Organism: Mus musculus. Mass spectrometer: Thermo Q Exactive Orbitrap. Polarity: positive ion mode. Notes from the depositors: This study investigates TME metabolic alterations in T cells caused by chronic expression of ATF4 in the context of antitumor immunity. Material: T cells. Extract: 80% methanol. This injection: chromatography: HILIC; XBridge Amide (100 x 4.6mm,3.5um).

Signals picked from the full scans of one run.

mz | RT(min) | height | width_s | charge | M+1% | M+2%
273.134 | 2.44 | 4.6e4 | 13 | - | - | -
137.058 | 2.44 | 3.1e4 | 32 | - | - | -
206.077 | 2.47 | 4.8e4 | 45 | - | - | -
203.223 | 2.47 | 3.9e4 | 12 | - | - | -
167.101 | 2.47 | 3.8e4 | 12 | - | - | -
188.825 | 2.47 | 3.5e4 | 44 | - | - | -
80.948 | 2.47 | 3.2e4 | 30 | - | - | -
190.097 | 2.50 | 6.9e4 | 13 | - | - | -
104.992 | 2.55 | 3.9e5 | 64 | - | - | -
132.085 | 2.55 | 1.4e5 | 17 | - | - | -
246.784 | 2.55 | 4.5e4 | 59 | - | - | -
89.107 | 2.58 | 7.4e5 | 20 | - | - | -
128.071 | 2.58 | 7.0e5 | 12 | - | - | -
132.097 | 2.58 | 6.3e5 | 30 | - | - | -
132.066 | 2.58 | 1.4e5 | 60 | - | - | -
222.055 | 2.58 | 7.1e4 | 65 | - | - | -
129.139 | 2.58 | 6.1e4 | 25 | - | - | -
175.119 | 2.58 | 3.3e4 | 37 | - | - | -
277.104 | 2.58 | 3.2e4 | 7 | - | - | -
133.099 | 2.61 | 3.1e5 | 10 | 1 | 7 | -
181.028 | 2.61 | 1.9e5 | 75 | - | - | -
127.123 | 2.61 | 1.2e5 | 7 | - | - | -
165.051 | 2.61 | 1.1e5 | 33 | - | - | -
166.079 | 2.61 | 6.0e4 | 47 | - | - | -
591.403 | 2.64 | 9.0e4 | 10 | - | - | -
118.095 | 2.64 | 3.0e4 | 42 | - | - | -
204.123 | 2.64 | 2.9e4 | 15 | - | - | -
533.350 | 2.66 | 3.7e5 | 10 | 1 | 33 | -
497.279 | 2.66 | 3.5e5 | 8 | 1 | 29 | -
551.209 | 2.66 | 2.7e5 | 8 | - | - | -
535.235 | 2.66 | 2.0e5 | 8 | 1 | 38 | -
606.391 | 2.66 | 1.3e5 | 8 | 1 | 34 | -
553.303 | 2.66 | 9.9e4 | 7 | - | - | -
658.326 | 2.66 | 9.3e4 | 8 | - | - | -
538.306 | 2.66 | 8.7e4 | 5 | - | - | -
123.079 | 2.66 | 7.4e4 | 77 | - | - | -
680.478 | 2.66 | 7.4e4 | 8 | - | - | -
519.260 | 2.66 | 7.0e4 | 7 | - | - | -
241.049 | 2.66 | 4.9e4 | 57 | - | - | -
571.305 | 2.66 | 4.9e4 | 7 | - | - | -
